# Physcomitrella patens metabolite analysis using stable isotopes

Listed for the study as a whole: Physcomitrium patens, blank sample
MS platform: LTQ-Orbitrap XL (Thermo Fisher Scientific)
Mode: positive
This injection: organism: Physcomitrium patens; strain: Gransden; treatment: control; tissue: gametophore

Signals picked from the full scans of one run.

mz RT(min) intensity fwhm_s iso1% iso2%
195.156 14.77 3.0e5 8 22 -
195.142 14.77 2.9e5 8 30 -
302.186 14.77 2.4e5 13 22 -
195.139 14.77 2.2e5 10 29 -
380.710 14.77 1.8e5 10 52 -
196.150 14.77 1.4e5 13 32 -
375.276 14.77 1.3e5 13 33 -
195.152 14.80 5.5e5 11 25 -
353.189 14.80 5.2e5 8 40 -
195.145 14.80 5.0e5 13 18 -
286.074 14.80 3.1e5 8 - -
172.128 14.83 6.8e5 6 24 -
195.154 14.83 4.1e5 15 17 -
610.224 14.83 2.3e5 20 31 -
303.101 14.83 1.6e5 27 - -
339.129 14.83 1.4e5 8 16 -
179.639 14.85 9.2e5 8 - -
300.054 14.85 6.9e5 8 11 -
563.730 14.85 5.4e5 14 48 -
1126.453 14.85 2.4e5 14 50 18
180.136 14.85 2.2e5 8 - -
428.159 14.85 2.2e5 8 16 -
345.192 14.85 2.1e5 8 44 -
231.170 14.85 1.9e5 8 - -
338.135 14.85 1.5e5 8 - -
174.591 14.85 1.4e5 12 - -
494.187 14.85 1.4e5 17 - -
407.248 14.88 7.3e5 14 - -
456.154 14.88 4.1e5 8 16 -
301.092 14.88 1.5e5 10 - -
332.700 14.91 2.9e5 8 35 -
205.125 14.91 2.0e5 12 23 -
380.178 14.91 1.5e5 9 42 -
529.196 14.91 1.5e5 20 - -
321.166 14.93 7.8e5 7 14 -
385.731 14.93 5.0e5 7 36 -
394.709 14.93 2.6e5 7 43 -
195.648 14.93 2.0e5 12 - -
734.272 14.93 1.8e5 6 - -
518.187 14.95 4.8e5 7 25 -
492.183 14.95 2.8e5 10 15 -
657.271 14.95 2.4e5 12 25 -
218.549 14.95 1.6e5 9 - -
427.229 14.95 1.6e5 7 - -
551.208 14.95 1.4e5 10 - -
420.127 14.95 1.4e5 13 - -
763.334 14.98 4.9e5 7 36 -
422.138 14.98 3.0e5 7 - -
211.573 14.98 2.9e5 7 - -
691.413 14.98 2.1e5 7 - -
780.361 14.98 1.3e5 9 - -
431.112 15.00 3.4e5 17 13 -
210.160 15.00 3.3e5 6 - -
449.224 15.00 1.4e5 6 - -
223.064 15.02 1.9e5 7 - -
231.050 15.05 4.0e5 12 - -
277.092 15.05 3.6e5 9 - -
578.851 15.05 1.5e5 15 - -
170.172 15.08 5.5e5 16 24 -
170.171 15.08 5.0e5 12 22 -
188.141 15.08 4.7e5 7 - -
339.326 15.08 4.3e5 9 - -
252.243 15.08 3.2e5 16 - -
466.171 15.08 2.2e5 9 - -
170.666 15.08 2.2e5 9 - -
339.272 15.08 2.2e5 15 - -
375.276 15.08 2.1e5 6 - -
320.202 15.08 2.1e5 9 - -
270.094 15.08 1.4e5 25 - -
614.412 15.10 8.4e5 12 30 -
692.287 15.10 8.1e5 8 40 -
339.297 15.10 6.3e5 9 - -
194.639 15.10 5.1e5 8 26 -
720.476 15.10 3.9e5 8 63 -
841.345 15.10 2.9e5 8 - -
188.643 15.10 2.1e5 17 - -
578.788 15.10 1.9e5 15 - -
578.756 15.10 1.8e5 15 - -
382.180 15.10 1.8e5 12 - -
578.720 15.10 1.6e5 8 - -
586.225 15.10 1.5e5 16 - -
578.612 15.10 1.5e5 24 67 -
578.707 15.10 1.4e5 17 - -
252.699 15.13 8.7e5 9 32 -
166.090 15.13 4.5e5 11 - -
339.286 15.13 3.3e5 17 - -
198.203 15.13 2.6e5 14 - -
578.810 15.13 2.5e5 14 - -
822.351 15.13 2.4e5 6 - -
166.080 15.13 2.3e5 11 - -
166.094 15.13 2.0e5 6 - -
339.277 15.13 2.0e5 15 - -
166.092 15.13 2.0e5 11 - -
770.455 15.13 1.9e5 6 - -
170.112 15.13 1.9e5 14 - -
167.083 15.13 1.9e5 11 - -
170.207 15.13 1.6e5 17 - -
166.078 15.13 1.6e5 11 - -
166.095 15.13 1.5e5 11 - -
339.252 15.13 1.4e5 14 - -
170.256 15.13 1.4e5 11 - -
578.917 15.13 1.4e5 15 - -
385.731 15.15 7.6e5 8 39 -
332.699 15.15 6.0e5 8 27 -
339.339 15.15 2.4e5 17 - -
149.060 15.15 2.1e5 9 - -
170.654 15.15 2.0e5 17 - -
664.392 15.15 1.6e5 6 - -
339.257 15.15 1.6e5 17 - -
578.627 15.15 1.6e5 18 - -
578.733 15.15 1.5e5 11 - -
339.229 15.15 1.3e5 12 - -
578.659 15.15 1.3e5 14 - -
458.202 15.18 3.5e5 9 - -
496.181 15.18 3.3e5 8 - -
540.171 15.18 2.9e5 8 - -
339.374 15.18 1.6e5 17 - -
172.128 15.20 6.6e5 9 39 -
339.291 15.20 4.8e5 14 18 -
205.125 15.20 2.6e5 6 - -
302.186 15.20 2.5e5 9 - -
189.149 15.20 2.2e5 7 - -
281.107 15.20 1.8e5 8 - -
339.379 15.20 1.7e5 12 - -
339.248 15.20 1.7e5 15 - -
280.232 15.20 1.4e5 15 - -
701.343 15.20 1.4e5 12 - -
281.233 15.20 1.3e5 15 - -
170.148 15.23 7.2e5 16 - -
170.170 15.23 5.8e5 18 - -
195.648 15.23 4.7e5 18 20 -
237.087 15.23 3.1e5 9 - -
446.202 15.23 2.2e5 11 - -
351.175 15.23 2.2e5 9 - -
375.092 15.23 1.9e5 9 - -
398.156 15.23 1.4e5 17 - -
231.050 15.25 7.2e5 8 - -
277.092 15.25 6.5e5 8 - -
605.219 15.25 6.3e5 8 58 -
170.151 15.25 6.1e5 18 - -
384.115 15.25 2.9e5 14 - -
589.198 15.25 2.8e5 6 - -
195.144 15.25 2.7e5 15 - -
489.244 15.25 2.6e5 6 - -
127.039 15.25 2.2e5 11 - -
286.074 15.28 5.6e5 8 - -
490.265 15.28 1.5e5 11 - -
341.207 15.30 2.0e5 8 - -
245.186 15.30 1.3e5 9 - -
295.129 15.30 1.3e5 6 - -
195.154 15.33 3.3e5 6 - -
393.213 15.33 2.6e5 8 30 -
179.138 15.33 2.5e5 14 - -
288.171 15.33 1.8e5 9 - -
163.152 15.33 1.7e5 9 - -
408.096 15.35 5.8e5 8 15 -
223.660 15.35 5.4e5 9 26 -
357.238 15.35 2.2e5 9 - -
181.134 15.38 7.9e5 6 23 -
170.144 15.38 6.4e5 15 - -
163.133 15.38 4.2e5 11 - -
325.186 15.38 3.3e5 9 - -
958.371 15.38 1.7e5 15 - -
578.362 15.38 1.6e5 11 - -
713.593 15.40 7.0e5 10 - -
332.249 15.40 5.8e5 7 49 -
310.218 15.40 4.0e5 24 - -
198.207 15.40 2.9e5 6 - -
316.218 15.40 2.6e5 12 - -
376.172 15.40 2.4e5 17 - -
578.451 15.40 2.2e5 7 - -
578.466 15.40 2.1e5 15 - -
140.623 15.40 1.6e5 17 - -
578.541 15.40 1.3e5 34 - -
134.107 15.40 1.3e5 12 - -
252.243 15.43 6.8e5 12 17 -
266.223 15.43 6.3e5 13 15 -
188.636 15.43 3.7e5 15 - -
188.628 15.43 3.5e5 13 - -
188.632 15.43 3.4e5 13 - -
188.620 15.43 3.3e5 13 - -
188.616 15.43 3.2e5 12 - -
188.624 15.43 3.2e5 13 - -
188.646 15.43 3.1e5 12 - -
188.642 15.43 2.8e5 15 - -
170.417 15.43 2.8e5 12 - -
188.613 15.43 2.8e5 12 - -
578.600 15.43 2.8e5 12 - -
188.609 15.43 2.8e5 12 - -
364.210 15.43 2.6e5 7 - -
578.436 15.43 2.5e5 9 - -
188.605 15.43 2.4e5 12 - -
169.902 15.43 2.4e5 10 46 -
578.670 15.43 2.1e5 12 - -
188.650 15.43 2.1e5 13 - -
457.195 15.43 2.0e5 12 - -
730.406 15.43 1.9e5 12 - -
188.654 15.43 1.9e5 13 - -
472.683 15.43 1.9e5 10 - -
188.601 15.43 1.9e5 12 - -
188.597 15.43 1.6e5 10 - -
170.402 15.43 1.6e5 7 - -
578.577 15.43 1.6e5 18 - -
340.037 15.43 1.5e5 12 - -
188.658 15.43 1.5e5 12 - -
578.562 15.43 1.5e5 6 - -
680.662 15.43 1.5e5 13 - -
578.520 15.43 1.5e5 16 - -
669.407 15.43 1.4e5 6 - -
741.617 15.43 1.3e5 9 - -
238.191 15.45 6.3e5 12 - -
154.123 15.45 4.4e5 10 - -
198.205 15.45 3.8e5 13 - -
188.639 15.45 2.8e5 15 - -
375.092 15.45 2.5e5 12 - -
357.202 15.45 1.8e5 7 - -
192.670 15.45 1.4e5 12 - -
578.415 15.45 1.3e5 13 - -
170.147 15.48 6.5e5 12 30 -
170.175 15.48 6.2e5 15 22 -
339.281 15.48 3.7e5 12 - -
339.349 15.48 3.1e5 10 - -
578.513 15.48 3.0e5 12 - -
339.355 15.48 2.5e5 13 - -
340.299 15.48 1.7e5 4 - -
170.423 15.48 1.6e5 9 - -
578.590 15.48 1.5e5 18 - -
578.481 15.48 1.4e5 13 - -
197.515 15.48 1.3e5 17 - -
170.173 15.50 7.4e5 12 19 -
280.230 15.50 4.9e5 12 31 -
957.368 15.50 4.8e5 15 - -
392.223 15.50 4.4e5 10 49 -
170.140 15.50 4.3e5 13 30 -
479.187 15.50 3.9e5 15 47 -
714.597 15.50 3.6e5 10 - -
397.134 15.50 3.6e5 9 - -
648.340 15.50 3.3e5 10 63 -
715.590 15.50 1.8e5 10 - -
245.186 15.50 1.5e5 6 - -
358.113 15.50 1.4e5 7 - -
368.223 15.52 7.7e5 10 55 -
312.165 15.52 7.4e5 9 15 -
115.075 15.52 4.4e5 9 - -
219.134 15.52 3.4e5 9 - -
361.113 15.52 2.0e5 20 - -
339.256 15.52 1.7e5 15 - -
170.209 15.52 1.7e5 18 - -
170.256 15.52 1.7e5 12 - -
170.063 15.52 1.6e5 12 53 -
633.444 15.55 3.1e5 10 - -
133.086 15.55 2.7e5 9 - -
171.665 15.55 1.7e5 6 - -
578.529 15.55 1.5e5 16 - -
221.092 15.58 6.4e5 20 - -
414.161 15.58 3.2e5 18 15 -
393.213 15.60 5.1e5 8 31 -
357.238 15.60 3.4e5 6 - -
620.312 15.60 2.8e5 8 35 -
195.158 15.60 1.6e5 8 - -
418.080 15.63 8.3e5 18 15 -
335.207 15.63 7.3e5 8 32 -
610.224 15.63 6.7e5 27 35 -
288.171 15.63 5.8e5 6 - -
242.085 15.63 4.2e5 8 - -
195.155 15.63 3.6e5 6 - -
195.144 15.63 3.3e5 8 - -
195.154 15.63 2.4e5 9 - -
246.145 15.63 2.0e5 8 - -
195.160 15.63 1.5e5 6 - -
578.754 15.63 1.5e5 11 - -
195.138 15.63 1.3e5 8 - -
417.213 15.65 4.8e5 8 33 -
196.157 15.65 3.4e5 9 19 -
298.150 15.65 3.0e5 9 17 -
445.134 15.65 2.1e5 9 - -
833.418 15.65 1.5e5 6 - -
359.281 15.68 4.7e5 8 22 -
386.181 15.68 3.7e5 8 - -
602.129 15.68 2.6e5 15 - -
281.123 15.68 2.2e5 8 - -
309.097 15.68 1.8e5 8 - -
340.309 15.70 5.9e5 14 - -
379.124 15.70 3.2e5 20 - -
170.166 15.73 5.7e5 6 - -
460.158 15.73 3.2e5 17 24 -
368.223 15.73 2.7e5 8 - -
339.298 15.73 2.4e5 7 - -
390.122 15.73 1.5e5 10 - -
260.161 15.73 1.4e5 10 - -
140.107 15.73 1.4e5 8 - -
388.117 15.76 2.1e5 17 19 -
316.085 15.78 7.0e5 10 15 -
392.223 15.78 5.0e5 12 32 -
546.800 15.78 4.6e5 8 75 -
440.167 15.78 4.6e5 10 15 -
570.332 15.81 5.6e5 8 29 -
402.195 15.81 3.8e5 8 58 -
147.044 15.84 7.0e5 7 10 -
214.655 15.84 4.0e5 13 22 -
361.077 15.84 2.4e5 18 14 -
783.439 15.84 1.7e5 8 44 -
208.655 15.84 1.5e5 8 - -
281.150 15.84 1.3e5 15 - -
180.138 15.87 8.2e5 8 11 -
283.081 15.87 3.0e5 10 13 -
276.108 15.87 1.5e5 15 - -
179.138 15.87 1.4e5 8 - -
180.144 15.90 9.0e5 7 29 -
377.648 15.90 4.5e5 15 7 -
479.187 15.90 2.2e5 13 - -
456.144 15.92 2.9e5 13 22 -
392.120 15.92 2.3e5 11 22 -
1145.382 15.92 1.8e5 8 38 -
392.073 15.92 1.7e5 11 23 -
730.406 15.95 7.7e5 9 37 8
163.152 15.95 6.7e5 8 21 -
325.296 15.95 3.4e5 8 26 -
392.083 15.95 3.3e5 9 19 -
212.125 15.95 2.7e5 9 19 -
392.131 15.95 1.7e5 9 - -
262.129 15.95 1.7e5 15 - -
522.182 15.98 3.3e5 16 22 -
505.155 15.98 3.0e5 14 27 -
783.195 15.98 2.5e5 6 31 -
343.102 15.98 1.9e5 16 - -
896.249 15.98 1.5e5 6 46 -
836.228 16.00 3.5e5 9 35 -
233.150 16.00 3.1e5 10 - -
189.123 16.00 2.5e5 9 8 -
348.111 16.00 2.1e5 37 - -
203.139 16.03 4.0e5 9 12 -
267.134 16.03 3.9e5 9 14 -
750.375 16.05 6.2e5 10 42 10
180.642 16.05 5.8e5 6 23 -
803.408 16.05 2.8e5 7 41 -
515.187 16.05 1.7e5 14 - -
402.207 16.07 6.6e5 7 40 -
410.165 16.07 5.3e5 9 33 -
273.779 16.07 4.6e5 9 44 -
368.155 16.07 1.4e5 18 15 -
180.138 16.10 4.8e5 8 - -
327.210 16.12 2.8e5 8 25 -
271.093 16.15 8.3e5 11 12 -
315.107 16.15 6.7e5 9 18 -
236.678 16.15 4.2e5 8 - -
359.291 16.15 2.7e5 12 - -
279.086 16.15 2.2e5 9 14 -
547.123 16.15 1.9e5 16 34 -
219.065 16.15 1.8e5 8 - -
673.381 16.15 1.5e5 8 36 -
315.187 16.15 1.4e5 8 - -
364.124 16.23 4.7e5 8 16 -
335.127 16.23 1.9e5 17 - -
185.044 16.23 1.6e5 9 - -
180.135 16.25 3.3e5 11 30 -
456.154 16.25 3.1e5 20 26 -
247.129 16.25 2.7e5 11 - -
359.273 16.28 5.1e5 23 - -
180.133 16.28 3.9e5 9 25 -
180.130 16.28 3.2e5 14 29 -
180.169 16.28 2.4e5 8 - -
418.080 16.28 1.9e5 14 - -
180.119 16.28 1.7e5 8 - -
180.101 16.28 1.6e5 8 - -
180.185 16.28 1.4e5 9 - -
198.207 16.28 1.4e5 17 - -
300.207 16.30 6.4e5 9 17 -
244.145 16.30 4.8e5 9 18 -
181.144 16.30 4.3e5 9 - -
180.648 16.30 2.8e5 12 - -
216.150 16.30 2.5e5 9 23 -
272.212 16.30 2.5e5 9 19 -
363.202 16.30 2.2e5 14 64 -
120.081 16.30 2.0e5 6 - -
188.107 16.30 1.6e5 11 - -
300.198 16.30 1.6e5 8 28 -
188.624 16.30 1.3e5 9 - -
180.140 16.33 9.1e5 11 15 -
342.233 16.33 8.6e5 8 31 -
235.180 16.33 7.4e5 20 - -
356.212 16.33 6.0e5 8 32 -
180.137 16.33 5.8e5 12 23 -
180.150 16.33 4.6e5 9 19 -
261.145 16.33 3.4e5 11 11 -
180.160 16.33 3.0e5 9 21 -
180.156 16.33 3.0e5 9 23 -
180.159 16.33 2.8e5 11 22 -
359.269 16.33 2.4e5 11 - -
180.175 16.33 2.3e5 9 18 -
231.170 16.33 2.0e5 9 - -
180.113 16.33 1.9e5 12 - -
180.113 16.33 1.9e5 11 - -
410.205 16.33 1.7e5 6 35 -
180.164 16.33 1.6e5 9 - -
198.210 16.33 1.5e5 8 - -
188.620 16.33 1.5e5 9 - -
188.636 16.33 1.5e5 11 - -
180.651 16.33 1.4e5 6 - -
188.632 16.33 1.4e5 9 - -
